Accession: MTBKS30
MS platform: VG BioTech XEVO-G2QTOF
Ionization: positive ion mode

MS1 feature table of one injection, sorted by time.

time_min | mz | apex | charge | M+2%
13.29 | 156.968 | 3.4e2 | - | -
13.29 | 145.934 | 1.8e2 | - | -
13.30 | 154.989 | 2.9e2 | - | -
13.30 | 128.971 | 2.8e2 | - | -
13.30 | 112.957 | 1.4e2 | - | -
13.31 | 186.980 | 1.8e2 | - | -
13.32 | 201.953 | 1.4e2 | - | -
13.33 | 258.885 | 4.1e2 | - | -
13.33 | 139.960 | 3.7e2 | - | -
13.33 | 193.922 | 1.6e2 | - | -
13.33 | 183.990 | 1.4e2 | - | -
13.34 | 154.993 | 2.5e2 | - | -
13.35 | 154.964 | 3.2e2 | - | -
13.35 | 126.969 | 1.5e2 | - | -
13.36 | 210.925 | 1.4e2 | - | -
13.39 | 97.971 | 3.6e2 | - | -
13.39 | 117.938 | 1.8e2 | - | -
13.39 | 114.971 | 1.7e2 | - | -
13.40 | 184.986 | 4.7e2 | - | -
13.40 | 143.962 | 2.3e2 | - | -
13.40 | 241.882 | 1.7e2 | - | -
13.41 | 135.945 | 3.9e2 | - | -
13.41 | 142.961 | 4.1e2 | - | -
13.42 | 96.963 | 2.9e2 | - | -
13.42 | 202.952 | 2.4e2 | - | -
13.42 | 169.964 | 1.3e2 | - | -
13.43 | 156.963 | 4.1e2 | - | -
13.43 | 258.886 | 2.9e2 | - | -
13.43 | 125.967 | 1.2e2 | - | -
13.44 | 187.961 | 2.0e2 | - | -
13.44 | 275.886 | 1.7e2 | - | -
13.44 | 140.992 | 1.6e2 | - | -
13.44 | 246.856 | 1.4e2 | - | -
13.44 | 263.866 | 1.2e2 | - | -
13.45 | 145.929 | 3.1e2 | - | -
13.45 | 130.007 | 2.4e2 | - | -
13.46 | 193.927 | 2.1e2 | - | -
13.46 | 235.870 | 1.6e2 | - | -
13.46 | 183.970 | 1.3e2 | - | -
13.46 | 136.949 | 1.5e2 | - | -
13.47 | 156.968 | 3.1e2 | 1 | -
13.47 | 135.950 | 2.5e2 | - | -
13.47 | 291.950 | 1.5e2 | - | -
13.48 | 117.933 | 4.1e2 | - | -
13.48 | 154.990 | 3.1e2 | - | -
13.48 | 276.893 | 1.7e2 | - | -
13.49 | 171.995 | 2.6e2 | - | -
13.49 | 146.939 | 1.6e2 | - | -
13.49 | 145.957 | 1.4e2 | - | -
13.50 | 169.975 | 3.2e2 | - | -
13.50 | 163.935 | 2.5e2 | - | -
13.50 | 187.965 | 1.3e2 | - | -
13.50 | 106.992 | 1.3e2 | - | -
13.53 | 128.971 | 1.5e2 | - | -
13.53 | 172.974 | 1.3e2 | - | -
13.53 | 89.942 | 1.3e2 | - | -
13.54 | 202.955 | 1.4e2 | - | -
13.55 | 186.983 | 1.4e2 | - | -
13.55 | 158.001 | 3.5e2 | - | -
13.55 | 154.968 | 2.3e2 | - | -
13.56 | 98.511 | 1.6e2 | - | -
13.57 | 145.952 | 2.1e2 | - | -
13.57 | 171.988 | 1.3e2 | - | -
13.58 | 145.932 | 3.0e2 | - | -
13.58 | 154.993 | 2.2e2 | - | -
13.58 | 234.951 | 1.3e2 | - | -
13.58 | 184.963 | 1.2e2 | - | -
13.58 | 147.933 | 1.3e2 | - | -
13.59 | 136.951 | 1.8e2 | - | -
13.59 | 263.866 | 1.8e2 | - | -
13.59 | 100.930 | 1.7e2 | - | -
13.59 | 193.930 | 1.3e2 | - | -
13.59 | 241.882 | 1.5e2 | - | -
13.61 | 96.960 | 2.8e2 | - | -
13.62 | 161.969 | 2.1e2 | - | -
13.62 | 156.967 | 1.6e2 | - | -
13.63 | 186.980 | 1.6e2 | - | -
13.63 | 201.956 | 1.6e2 | - | -
13.63 | 182.960 | 2.7e2 | - | -
13.63 | 145.926 | 2.6e2 | - | -
13.64 | 107.946 | 1.2e2 | - | -
13.67 | 154.965 | 2.7e2 | - | -
13.67 | 145.954 | 1.8e2 | - | -
13.67 | 114.969 | 1.4e2 | - | -
13.68 | 106.991 | 1.4e2 | - | -
13.69 | 107.950 | 3.1e2 | - | -
13.70 | 156.966 | 2.9e2 | - | -
13.70 | 161.965 | 1.6e2 | - | -
13.70 | 142.963 | 4.7e2 | - | -
13.70 | 182.955 | 2.0e2 | - | -
13.70 | 161.972 | 1.6e2 | - | -
13.70 | 199.989 | 1.2e2 | - | -
13.71 | 180.992 | 1.6e2 | - | -
13.71 | 149.935 | 1.3e2 | - | -
13.71 | 114.963 | 1.3e2 | - | -
13.72 | 146.936 | 4.1e2 | - | -
13.72 | 246.864 | 1.6e2 | - | -
13.73 | 281.049 | 1.4e2 | - | -
13.73 | 246.860 | 1.7e2 | - | -
13.73 | 102.013 | 1.2e2 | - | -
13.74 | 184.987 | 3.4e2 | - | -
13.74 | 145.933 | 2.0e2 | - | -
13.74 | 107.952 | 1.7e2 | - | -
13.75 | 158.003 | 3.6e2 | - | -
13.75 | 156.961 | 1.3e2 | - | -
13.75 | 187.959 | 1.3e2 | - | -
13.76 | 100.929 | 2.7e2 | - | -
13.76 | 130.005 | 1.6e2 | - | -
13.76 | 106.990 | 1.5e2 | - | -
13.76 | 161.964 | 1.5e2 | - | -
13.77 | 154.992 | 1.5e2 | - | -
13.79 | 142.960 | 4.3e2 | - | -
13.79 | 182.964 | 1.8e2 | - | -
13.79 | 116.945 | 1.4e2 | - | -
13.79 | 223.065 | 1.2e2 | - | -
13.80 | 193.931 | 1.6e2 | - | -
13.82 | 147.929 | 1.4e2 | - | -
13.83 | 146.939 | 3.1e2 | - | -
13.83 | 145.928 | 3.0e2 | - | -
13.83 | 186.982 | 1.4e2 | - | -
13.86 | 142.963 | 3.5e2 | - | -
13.86 | 164.946 | 2.7e2 | - | -
13.86 | 145.954 | 2.2e2 | - | -
13.88 | 114.964 | 1.3e2 | - | -
13.88 | 106.990 | 1.2e2 | - | -
13.89 | 172.956 | 1.6e2 | - | -
13.89 | 246.859 | 1.6e2 | - | -
13.89 | 263.866 | 1.4e2 | - | -
13.91 | 130.009 | 2.2e2 | - | -
13.91 | 142.960 | 4.2e2 | - | -
13.91 | 106.995 | 1.5e2 | - | -
13.92 | 97.968 | 3.9e2 | - | -
13.92 | 146.930 | 1.9e2 | - | -
13.92 | 184.981 | 1.7e2 | - | -
13.93 | 117.929 | 1.2e2 | - | -
13.93 | 158.003 | 3.4e2 | - | -
13.93 | 131.972 | 1.7e2 | - | -
13.94 | 107.948 | 2.3e2 | - | -
13.94 | 223.063 | 1.4e2 | - | -
13.94 | 193.930 | 1.2e2 | - | -
13.95 | 258.883 | 2.6e2 | - | -
13.95 | 156.964 | 2.1e2 | - | -
13.95 | 182.959 | 1.7e2 | - | -
13.97 | 111.967 | 1.5e2 | - | -
13.99 | 161.966 | 2.1e2 | - | -
13.99 | 154.964 | 2.0e2 | - | -
13.99 | 130.003 | 1.5e2 | - | -
13.99 | 164.946 | 2.2e2 | - | -
14.00 | 246.861 | 1.8e2 | - | -
14.00 | 184.991 | 1.8e2 | - | -
14.00 | 161.971 | 1.6e2 | - | -
14.01 | 143.963 | 1.6e2 | - | -
14.01 | 187.962 | 1.6e2 | - | -
14.02 | 106.992 | 1.4e2 | - | -
14.02 | 107.951 | 2.2e2 | - | -
14.02 | 258.886 | 1.8e2 | - | -
14.03 | 171.148 | 1.2e2 | - | -
14.03 | 202.953 | 1.2e2 | - | -
14.03 | 184.981 | 1.5e2 | - | -
14.04 | 136.952 | 4.2e2 | - | -
14.04 | 161.974 | 1.3e2 | - | -
14.05 | 187.960 | 1.7e2 | - | -
14.05 | 193.928 | 1.6e2 | - | -
14.05 | 74.954 | 1.3e2 | - | -
14.06 | 164.943 | 1.5e2 | - | -
14.07 | 164.950 | 2.9e2 | - | -
14.07 | 172.976 | 1.3e2 | - | -
14.07 | 114.970 | 1.3e2 | - | -
14.08 | 158.001 | 2.8e2 | - | -
14.09 | 156.966 | 2.0e2 | - | -
14.09 | 145.956 | 2.6e2 | - | -
14.12 | 161.968 | 1.8e2 | - | -
14.12 | 146.939 | 2.3e2 | - | -
14.12 | 241.880 | 1.2e2 | - | -
14.13 | 107.951 | 3.2e2 | - | -
14.13 | 154.968 | 1.8e2 | - | -
14.13 | 191.936 | 1.2e2 | - | -
14.14 | 182.960 | 1.8e2 | - | -
14.16 | 142.960 | 3.3e2 | - | -
14.16 | 223.068 | 1.4e2 | - | -
14.16 | 241.883 | 1.3e2 | - | -
14.16 | 89.938 | 1.4e2 | - | -
14.17 | 96.959 | 2.1e2 | - | -
14.17 | 106.990 | 1.3e2 | - | -
14.17 | 125.961 | 1.2e2 | - | -
14.18 | 139.965 | 3.2e2 | - | -
14.19 | 171.994 | 1.4e2 | - | -
14.19 | 263.866 | 1.3e2 | - | -
14.19 | 145.956 | 1.9e2 | - | -
14.20 | 156.968 | 1.6e2 | - | -
14.20 | 142.962 | 3.0e2 | - | -
14.20 | 182.963 | 2.1e2 | - | -
14.20 | 136.948 | 2.0e2 | - | -
14.21 | 146.936 | 3.0e2 | - | -
14.22 | 145.929 | 4.4e2 | - | -
14.22 | 161.971 | 1.8e2 | - | -
14.22 | 159.971 | 3.7e2 | - | -
14.22 | 140.992 | 1.4e2 | - | -
14.22 | 186.982 | 1.3e2 | - | -
14.22 | 171.990 | 1.2e2 | - | -
14.25 | 117.934 | 4.1e2 | - | -
14.25 | 223.059 | 1.7e2 | - | -
14.25 | 184.961 | 1.4e2 | - | -
14.27 | 187.961 | 1.9e2 | - | -
14.27 | 102.012 | 1.6e2 | - | -
14.28 | 143.959 | 4.2e2 | - | -
14.28 | 136.952 | 1.6e2 | - | -
14.28 | 154.965 | 1.6e2 | - | -
14.29 | 235.875 | 1.5e2 | - | -
14.29 | 97.965 | 1.4e2 | - | -
14.30 | 139.962 | 3.1e2 | - | -
14.30 | 186.978 | 1.4e2 | - | -
14.30 | 142.960 | 2.7e2 | - | -
14.31 | 107.949 | 3.5e2 | - | -
14.32 | 146.932 | 1.8e2 | - | -
14.32 | 100.932 | 1.5e2 | - | -
14.32 | 187.957 | 1.5e2 | - | -
14.33 | 158.000 | 1.9e2 | - | -
14.33 | 147.930 | 1.4e2 | - | -
14.33 | 146.938 | 2.3e2 | - | -
14.33 | 184.983 | 2.3e2 | - | -
14.34 | 142.958 | 2.7e2 | - | -
14.34 | 149.934 | 1.6e2 | - | -
14.35 | 157.973 | 1.2e2 | - | -
14.36 | 159.970 | 3.7e2 | - | -
14.37 | 145.929 | 4.4e2 | - | -
14.37 | 130.011 | 1.7e2 | - | -
14.37 | 184.962 | 1.2e2 | - | -
14.38 | 184.986 | 3.0e2 | - | -
14.39 | 169.968 | 1.4e2 | - | -
14.40 | 117.933 | 4.3e2 | - | -
14.40 | 186.984 | 1.3e2 | - | -
14.42 | 182.980 | 2.5e2 | - | -
14.42 | 89.940 | 1.9e2 | - | -
14.42 | 258.889 | 1.4e2 | - | -
14.44 | 187.964 | 1.2e2 | - | -
14.45 | 164.948 | 1.4e2 | - | -
14.45 | 156.965 | 2.6e2 | - | -
14.45 | 130.008 | 1.8e2 | - | -
14.45 | 100.932 | 1.6e2 | - | -
14.46 | 136.946 | 1.2e2 | - | -
14.46 | 159.964 | 3.2e2 | - | -
14.46 | 182.961 | 1.8e2 | - | -
14.46 | 131.971 | 1.2e2 | - | -
14.47 | 153.125 | 1.3e2 | - | -
14.48 | 149.932 | 2.8e2 | - | -
14.49 | 235.872 | 1.2e2 | - | -
14.49 | 171.995 | 1.7e2 | - | -
14.50 | 156.968 | 1.4e2 | - | -
14.50 | 297.088 | 1.2e2 | - | -
14.50 | 145.953 | 2.2e2 | - | -
14.51 | 182.988 | 3.8e2 | - | -
14.51 | 142.960 | 3.2e2 | - | -
14.51 | 130.006 | 2.7e2 | - | -
14.51 | 159.961 | 2.4e2 | - | -
14.51 | 182.958 | 2.1e2 | - | -
14.52 | 118.939 | 3.7e2 | - | -
14.52 | 96.961 | 2.5e2 | - | -
14.52 | 143.959 | 4.6e2 | - | -
14.52 | 128.972 | 1.4e2 | - | -
14.53 | 89.943 | 1.2e2 | - | -
14.53 | 100.933 | 1.2e2 | - | -
14.55 | 131.931 | 1.3e2 | - | -
14.57 | 182.984 | 4.8e2 | - | -
14.57 | 142.963 | 2.7e2 | - | -
14.57 | 161.964 | 1.4e2 | - | -
14.57 | 149.929 | 1.2e2 | - | -
14.58 | 158.002 | 3.6e2 | - | -
14.58 | 145.952 | 2.0e2 | - | -
14.58 | 275.890 | 1.4e2 | - | -
14.59 | 145.930 | 4.0e2 | - | -
14.59 | 131.966 | 1.4e2 | - | -
14.60 | 145.957 | 2.8e2 | - | -
14.60 | 184.985 | 2.7e2 | - | -
14.60 | 136.951 | 1.5e2 | - | -
14.60 | 182.961 | 1.4e2 | - | -
14.60 | 153.129 | 1.4e2 | - | -
14.60 | 262.857 | 1.2e2 | - | -
14.61 | 156.966 | 1.9e2 | - | -
14.62 | 159.968 | 4.5e2 | - | -
14.62 | 107.949 | 2.2e2 | - | -
14.63 | 184.989 | 1.5e2 | - | -
14.63 | 171.148 | 1.3e2 | - | -
14.63 | 182.960 | 1.2e2 | - | -
14.64 | 146.938 | 2.5e2 | - | -
14.64 | 134.986 | 1.5e2 | - | -
14.65 | 139.967 | 2.6e2 | - | -
14.66 | 187.963 | 1.3e2 | - | -
14.66 | 171.996 | 1.4e2 | - | -
14.66 | 128.971 | 1.3e2 | - | -
14.69 | 184.988 | 2.1e2 | - | -
14.69 | 163.942 | 4.1e2 | - | -
14.70 | 164.951 | 1.3e2 | - | -
14.73 | 223.061 | 1.3e2 | - | -
14.73 | 142.961 | 2.2e2 | - | -
14.73 | 146.934 | 1.7e2 | - | -
14.73 | 161.969 | 1.4e2 | - | -
14.74 | 139.962 | 3.1e2 | - | -
14.74 | 130.009 | 2.0e2 | - | -
14.74 | 258.886 | 1.7e2 | - | -
14.74 | 147.931 | 1.3e2 | - | -
14.76 | 164.946 | 1.2e2 | - | -
14.76 | 156.965 | 2.9e2 | - | -
14.76 | 142.966 | 1.2e2 | - | -
14.77 | 187.958 | 1.2e2 | - | -
14.78 | 96.963 | 1.5e2 | - | -
14.79 | 130.006 | 2.4e2 | - | -
14.80 | 139.963 | 2.7e2 | - | -
14.80 | 136.953 | 2.3e2 | - | -
14.80 | 112.954 | 1.3e2 | - | -
14.82 | 156.969 | 1.3e2 | - | -
14.84 | 153.128 | 1.5e2 | - | -
14.84 | 158.004 | 3.0e2 | - | -
14.84 | 182.961 | 2.0e2 | - | -
14.84 | 146.937 | 1.9e2 | - | -
14.84 | 161.965 | 1.5e2 | - | -
14.85 | 145.953 | 1.7e2 | - | -
14.85 | 186.969 | 1.3e2 | - | -
14.85 | 136.948 | 1.3e2 | - | -
14.88 | 156.963 | 1.7e2 | - | -
14.88 | 128.969 | 1.6e2 | - | -
14.88 | 147.931 | 1.6e2 | - | -
14.89 | 117.932 | 4.1e2 | - | -
14.89 | 159.969 | 3.5e2 | - | -
14.89 | 143.963 | 2.3e2 | - | -
14.89 | 161.970 | 2.2e2 | - | -
14.89 | 157.999 | 2.0e2 | - | -
14.90 | 187.965 | 1.3e2 | - | -
14.91 | 142.959 | 2.7e2 | - | -
14.92 | 171.991 | 1.4e2 | - | -
14.92 | 169.977 | 1.4e2 | - | -
14.95 | 303.886 | 1.4e2 | - | -
14.96 | 223.065 | 1.3e2 | - | -
14.98 | 136.953 | 1.8e2 | - | -
14.98 | 145.952 | 1.4e2 | - | -
